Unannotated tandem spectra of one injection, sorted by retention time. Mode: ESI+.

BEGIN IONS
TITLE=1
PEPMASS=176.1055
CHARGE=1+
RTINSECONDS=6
82.053 646
83.057 27
83.061 52
86.025 44
88.023 114
93.046 70
94.053 212
95.062 282
108.069 220
120.057 35
134.072 368
135.079 780
136.084 44
149.061 31
149.096 38
153.090 29
161.084 135
176.106 999
END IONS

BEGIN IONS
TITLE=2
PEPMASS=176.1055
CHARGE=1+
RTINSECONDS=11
82.053 301
83.061 41
86.025 35
88.023 112
94.054 167
95.062 131
108.069 88
134.071 425
135.079 999
136.084 43
149.096 45
153.092 34
161.084 36
176.105 769
END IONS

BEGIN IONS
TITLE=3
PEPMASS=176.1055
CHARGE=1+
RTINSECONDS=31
88.969 133
90.949 95
91.056 172
115.981 203
119.049 745
125.963 101
128.951 784
131.974 687
133.992 116
135.947 279
136.933 113
146.961 605
148.979 101
149.985 277
153.958 232
154.942 309
159.971 108
172.952 999
END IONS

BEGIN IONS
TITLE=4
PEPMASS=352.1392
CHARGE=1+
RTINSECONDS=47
164.109 51
192.105 999
193.108 103
230.143 137
336.149 39
END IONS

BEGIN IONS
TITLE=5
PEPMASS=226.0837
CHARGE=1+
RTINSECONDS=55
90.978 34
93.071 31
109.066 31
109.103 117
121.103 36
123.082 47
125.098 41
149.098 40
163.942 82
167.109 31
185.930 34
192.912 30
198.924 33
203.941 125
208.945 72
210.923 33
220.908 48
226.087 999
END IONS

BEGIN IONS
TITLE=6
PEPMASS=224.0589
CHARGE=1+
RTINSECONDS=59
107.061 30
108.069 135
137.966 37
155.975 239
156.984 82
159.971 32
174.995 64
177.959 162
184.075 62
185.082 277
186.090 999
187.093 248
200.972 185
207.140 34
220.910 87
224.059 698
END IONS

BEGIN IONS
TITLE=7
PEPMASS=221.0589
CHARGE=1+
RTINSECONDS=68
90.978 250
91.055 45
93.072 21
108.069 36
119.051 212
131.072 25
133.102 23
135.045 42
137.061 31
161.098 38
163.041 102
163.077 44
178.122 225
185.085 110
186.090 446
192.104 27
221.062 999
END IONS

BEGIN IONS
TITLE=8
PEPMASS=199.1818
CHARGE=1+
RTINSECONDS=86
88.970 143
95.051 155
100.076 388
114.972 115
125.004 153
128.952 999
135.946 372
140.047 425
146.961 659
153.958 271
155.977 167
158.005 134
158.961 348
169.052 161
176.983 291
177.958 129
194.943 463
199.181 480
END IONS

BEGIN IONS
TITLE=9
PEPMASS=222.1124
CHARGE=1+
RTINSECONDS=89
91.056 86
113.965 74
119.051 291
123.081 66
137.966 71
155.975 517
156.985 223
159.970 146
163.041 239
163.077 70
174.996 191
176.982 97
177.956 335
178.125 327
184.075 183
199.999 90
200.972 512
222.116 999
END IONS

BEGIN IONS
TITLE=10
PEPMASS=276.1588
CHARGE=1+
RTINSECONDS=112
90.978 26
99.988 47
117.998 36
119.047 23
161.809 24
213.926 105
224.902 23
229.997 48
230.121 28
248.132 150
254.915 34
276.159 999
END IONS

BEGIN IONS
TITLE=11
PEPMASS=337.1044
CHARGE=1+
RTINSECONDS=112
130.108 51
287.159 46
296.126 54
296.155 268
337.104 999
END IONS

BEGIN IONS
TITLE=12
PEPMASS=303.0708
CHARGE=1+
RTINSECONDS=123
146.071 999
152.895 205
164.924 174
END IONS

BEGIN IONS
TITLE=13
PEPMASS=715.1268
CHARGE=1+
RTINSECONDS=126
301.073 947
302.081 81
323.055 999
324.062 103
END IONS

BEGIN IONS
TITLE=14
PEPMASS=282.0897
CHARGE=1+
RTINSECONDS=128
89.061 141
92.051 162
99.046 42
108.046 312
122.072 45
124.089 663
125.092 169
133.087 73
158.009 527
159.011 109
205.049 67
206.043 999
207.046 239
214.119 50
238.089 81
239.154 41
265.144 43
282.094 424
END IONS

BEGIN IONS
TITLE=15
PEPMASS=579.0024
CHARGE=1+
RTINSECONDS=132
156.012 171
271.036 76
272.003 124
290.016 86
308.986 150
326.994 83
344.961 50
345.000 999
346.002 132
347.002 96
363.010 213
579.005 228
END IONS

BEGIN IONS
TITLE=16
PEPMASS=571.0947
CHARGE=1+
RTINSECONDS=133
293.013 170
301.025 36
301.073 999
302.075 152
303.075 44
END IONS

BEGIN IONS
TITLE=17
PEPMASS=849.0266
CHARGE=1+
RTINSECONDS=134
152.082 48
156.013 90
189.817 39
211.008 40
216.795 39
239.743 40
271.034 140
326.994 84
344.999 999
346.008 162
363.017 210
379.875 49
403.450 43
579.001 544
580.017 212
581.005 119
597.023 170
656.686 47
END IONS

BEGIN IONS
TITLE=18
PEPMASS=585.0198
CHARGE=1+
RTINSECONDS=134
108.046 67
156.011 461
271.004 42
271.031 614
314.961 51
314.995 999
315.998 108
316.996 34
END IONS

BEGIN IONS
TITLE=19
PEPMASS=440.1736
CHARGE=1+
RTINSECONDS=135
122.098 17
135.105 28
162.093 15
163.100 16
193.766 12
225.104 16
225.142 57
226.148 23
227.155 14
253.138 77
254.141 123
255.149 41
269.132 17
286.135 62
345.007 16
412.145 41
436.886 14
440.175 999
END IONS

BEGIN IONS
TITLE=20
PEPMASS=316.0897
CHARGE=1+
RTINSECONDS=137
105.035 140
106.038 30
108.045 115
149.060 886
150.065 254
156.011 999
157.017 63
232.932 51
271.032 644
272.038 165
END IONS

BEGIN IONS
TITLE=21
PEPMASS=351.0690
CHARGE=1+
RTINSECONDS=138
90.978 29
173.097 485
174.100 28
205.084 410
206.089 27
230.143 74
262.127 16
287.110 25
293.723 16
299.314 21
351.069 999
END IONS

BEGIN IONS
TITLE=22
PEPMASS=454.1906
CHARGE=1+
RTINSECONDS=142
100.995 40
423.172 999
424.185 307
425.180 67
427.167 41
454.191 828
END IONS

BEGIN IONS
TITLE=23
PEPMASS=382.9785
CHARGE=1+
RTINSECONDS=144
135.159 41
159.067 205
218.025 49
236.037 74
252.278 50
291.026 60
372.994 999
374.001 101
END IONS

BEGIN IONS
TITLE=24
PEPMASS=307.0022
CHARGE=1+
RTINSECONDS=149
306.954 35
306.969 51
307.002 999
END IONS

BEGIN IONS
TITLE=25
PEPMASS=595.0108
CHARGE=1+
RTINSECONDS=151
307.003 197
308.005 124
308.967 59
308.999 999
310.002 238
310.997 119
END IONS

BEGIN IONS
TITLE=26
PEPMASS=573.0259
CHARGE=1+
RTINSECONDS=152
92.051 97
108.046 221
156.011 999
157.017 121
158.009 202
285.025 106
286.026 44
287.017 587
288.024 130
289.021 90
END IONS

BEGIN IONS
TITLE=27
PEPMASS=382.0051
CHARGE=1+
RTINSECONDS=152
106.053 171
108.046 94
340.942 39
340.985 129
342.981 41
358.988 999
359.992 148
360.986 375
376.960 44
377.000 228
378.006 33
379.004 72
END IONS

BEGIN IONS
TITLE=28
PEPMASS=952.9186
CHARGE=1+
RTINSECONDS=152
358.267 58
508.458 64
644.950 316
645.951 255
646.930 999
647.946 235
664.949 80
849.542 62
END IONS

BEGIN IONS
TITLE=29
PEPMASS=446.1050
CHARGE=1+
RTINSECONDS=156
136.886 33
152.108 27
225.141 40
253.137 149
254.145 201
255.147 43
269.132 54
286.136 181
446.104 999
END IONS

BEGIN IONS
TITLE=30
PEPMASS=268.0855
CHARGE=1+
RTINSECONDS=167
105.035 55
171.034 40
189.046 66
209.051 45
227.059 446
228.066 59
245.047 64
245.069 999
246.073 141
263.055 30
263.080 534
264.087 63
END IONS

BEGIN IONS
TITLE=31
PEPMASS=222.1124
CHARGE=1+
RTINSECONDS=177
113.965 445
119.049 532
131.975 105
135.045 105
137.966 133
141.960 270
155.977 810
156.985 395
159.969 494
163.040 102
163.077 98
174.996 297
177.957 581
178.125 399
184.074 101
199.999 205
200.972 962
222.116 999
END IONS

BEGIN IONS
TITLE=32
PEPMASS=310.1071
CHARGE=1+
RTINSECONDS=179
130.112 25
227.061 26
230.144 36
238.086 313
239.092 37
245.073 27
264.178 31
274.081 26
282.081 409
283.082 87
288.930 30
310.107 999
END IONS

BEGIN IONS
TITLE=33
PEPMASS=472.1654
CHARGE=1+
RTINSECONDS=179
84.916 47
120.885 53
124.829 51
147.874 60
156.016 62
225.140 56
226.148 94
253.137 127
254.145 77
285.037 59
418.171 56
426.686 54
444.177 57
472.165 999
END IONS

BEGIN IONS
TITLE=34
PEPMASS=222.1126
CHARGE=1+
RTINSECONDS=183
91.055 93
113.965 518
119.051 419
131.975 120
137.966 92
141.958 424
155.975 773
156.985 325
159.947 81
159.969 413
163.041 90
174.994 100
177.959 453
178.125 309
184.076 198
199.999 108
200.972 698
222.116 999
END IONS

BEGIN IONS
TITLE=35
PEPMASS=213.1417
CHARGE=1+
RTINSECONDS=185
83.023 74
84.961 544
88.077 221
91.055 54
95.050 53
102.971 88
107.087 56
109.102 51
129.050 225
133.103 152
145.045 236
158.930 289
176.939 511
179.102 52
194.951 225
195.132 98
204.936 261
213.145 999
END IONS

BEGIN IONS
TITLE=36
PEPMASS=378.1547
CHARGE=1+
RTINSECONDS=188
106.953 39
178.088 68
204.104 93
216.105 205
228.105 96
256.099 65
260.132 54
272.096 187
274.147 93
290.176 44
300.092 65
304.123 204
318.138 180
332.153 55
350.159 999
351.169 230
END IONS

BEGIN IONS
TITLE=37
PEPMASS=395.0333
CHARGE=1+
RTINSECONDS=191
349.034 87
352.021 49
355.052 53
366.995 30
367.038 658
368.042 141
369.041 40
370.024 118
385.049 999
386.052 216
387.045 77
395.037 30
END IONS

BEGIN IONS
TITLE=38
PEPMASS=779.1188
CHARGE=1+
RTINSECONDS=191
333.062 551
334.066 70
355.005 53
355.044 999
356.046 169
END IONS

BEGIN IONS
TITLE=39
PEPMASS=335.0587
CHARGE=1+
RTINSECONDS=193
129.954 231
149.073 999
194.157 200
END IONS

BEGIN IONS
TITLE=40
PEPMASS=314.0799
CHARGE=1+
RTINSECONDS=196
92.051 70
105.034 179
108.046 138
109.049 41
149.060 999
150.066 63
156.013 41
156.077 334
157.081 108
158.009 246
159.012 56
220.021 44
245.104 85
END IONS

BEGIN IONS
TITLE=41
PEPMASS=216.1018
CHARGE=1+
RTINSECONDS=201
92.054 25
157.027 66
172.113 20
176.149 22
188.107 278
194.946 117
216.102 999
END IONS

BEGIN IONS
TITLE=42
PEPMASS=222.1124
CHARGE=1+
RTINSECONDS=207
91.055 120
113.965 554
119.051 277
131.976 202
135.046 101
137.966 98
141.961 396
155.977 999
156.983 371
159.972 529
163.041 243
163.077 215
165.056 91
174.995 178
177.957 568
178.123 405
199.999 91
200.976 845
END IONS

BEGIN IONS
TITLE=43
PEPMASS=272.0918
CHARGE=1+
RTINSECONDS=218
84.961 439
148.089 146
156.013 427
172.115 396
188.109 213
192.913 566
200.107 898
204.936 146
210.923 150
216.104 146
220.908 172
228.105 999
232.928 772
238.920 146
244.099 150
248.903 175
250.943 381
266.914 185
END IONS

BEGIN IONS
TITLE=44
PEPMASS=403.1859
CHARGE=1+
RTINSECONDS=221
266.081 154
284.092 112
312.092 627
312.127 173
313.090 146
330.097 999
331.100 202
358.128 104
END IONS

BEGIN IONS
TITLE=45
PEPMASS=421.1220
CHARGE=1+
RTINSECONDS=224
124.089 340
131.924 59
132.102 51
144.046 377
146.062 472
147.814 57
160.041 130
204.047 292
208.008 118
232.062 103
265.112 88
267.128 125
331.086 886
332.093 131
333.087 61
375.075 68
403.106 999
404.118 204
END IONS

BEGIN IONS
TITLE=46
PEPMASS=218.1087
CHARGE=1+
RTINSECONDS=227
105.035 16
171.898 8
172.954 68
190.965 27
192.187 8
194.947 26
202.080 27
203.085 237
203.146 13
204.092 34
218.112 999
END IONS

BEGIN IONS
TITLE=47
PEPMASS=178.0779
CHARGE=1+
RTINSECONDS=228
88.023 41
91.055 263
119.049 999
120.054 102
121.066 36
147.046 88
161.062 62
172.953 62
178.078 952
END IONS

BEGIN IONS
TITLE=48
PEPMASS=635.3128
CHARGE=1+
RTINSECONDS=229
91.056 78
105.070 90
117.072 63
233.132 151
278.190 999
279.193 263
312.122 218
313.131 58
END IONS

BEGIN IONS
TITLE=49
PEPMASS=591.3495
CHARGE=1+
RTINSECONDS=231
91.056 69
105.071 38
117.070 60
233.136 141
234.139 31
278.190 999
279.193 202
END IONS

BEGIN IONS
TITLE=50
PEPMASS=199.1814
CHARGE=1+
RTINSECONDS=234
83.087 113
88.970 169
95.050 97
100.076 261
107.952 60
114.973 103
125.004 113
125.962 109
128.951 999
131.976 136
135.945 308
140.047 243
146.961 705
153.956 280
158.961 343
176.974 109
177.959 118
199.183 354
END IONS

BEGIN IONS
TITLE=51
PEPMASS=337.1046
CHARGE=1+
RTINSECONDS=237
95.034 25
149.073 132
213.116 32
232.930 28
296.154 50
337.104 999
END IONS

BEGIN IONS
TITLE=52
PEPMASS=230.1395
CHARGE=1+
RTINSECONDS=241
83.087 289
84.961 420
95.087 272
109.102 220
148.089 999
149.073 343
149.134 339
167.145 426
174.129 282
189.115 384
213.071 211
END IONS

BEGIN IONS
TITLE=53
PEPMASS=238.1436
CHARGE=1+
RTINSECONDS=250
83.087 66
85.030 58
89.061 451
93.072 54
95.087 56
105.035 136
109.103 61
133.088 295
139.078 63
147.819 50
163.077 210
174.100 53
178.126 999
179.128 95
194.963 54
195.126 223
200.070 82
209.121 69
END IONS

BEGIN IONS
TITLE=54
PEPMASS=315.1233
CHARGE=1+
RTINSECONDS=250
105.035 190
149.062 999
150.063 140
END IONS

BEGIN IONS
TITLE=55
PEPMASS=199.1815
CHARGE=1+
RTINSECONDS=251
88.970 169
95.050 76
95.087 120
100.077 471
114.973 78
125.004 134
125.962 148
128.952 999
131.976 158
135.947 362
140.047 267
146.961 691
153.956 259
155.072 80
158.964 358
176.974 143
181.088 78
199.181 434
END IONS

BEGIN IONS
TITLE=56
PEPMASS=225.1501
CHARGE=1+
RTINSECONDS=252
84.961 145
90.977 275
93.071 31
95.087 37
100.108 31
100.114 148
109.102 53
123.081 41
124.089 170
125.071 246
143.998 48
161.972 30
162.007 187
163.005 119
163.149 33
180.177 31
207.142 30
225.148 999
END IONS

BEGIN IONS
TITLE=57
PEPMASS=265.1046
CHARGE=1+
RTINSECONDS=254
93.071 556
99.045 704
220.908 999
END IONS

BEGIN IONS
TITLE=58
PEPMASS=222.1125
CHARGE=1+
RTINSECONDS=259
91.056 229
93.071 85
113.964 439
119.049 539
123.082 89
137.965 135
141.960 354
149.025 109
155.975 888
156.984 360
159.969 512
163.041 259
165.056 84
174.995 251
177.959 729
178.125 341
200.972 999
222.116 827
END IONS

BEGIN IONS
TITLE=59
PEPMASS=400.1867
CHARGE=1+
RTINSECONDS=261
101.071 999
168.184 41
232.929 59
268.097 925
269.105 229
286.107 440
287.113 51
300.127 85
371.800 45
384.081 56
END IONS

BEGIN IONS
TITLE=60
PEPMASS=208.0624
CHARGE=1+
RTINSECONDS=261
84.960 999
86.061 41
102.971 197
120.982 50
125.988 160
143.999 360
149.061 160
149.072 70
150.067 98
165.115 54
168.079 73
177.057 61
191.072 48
END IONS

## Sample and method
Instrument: Orbitrap (Q-Exactive)
Preparation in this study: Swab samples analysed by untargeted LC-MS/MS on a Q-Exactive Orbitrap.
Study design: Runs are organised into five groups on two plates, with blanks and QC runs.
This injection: run type: pooled QC
Accession: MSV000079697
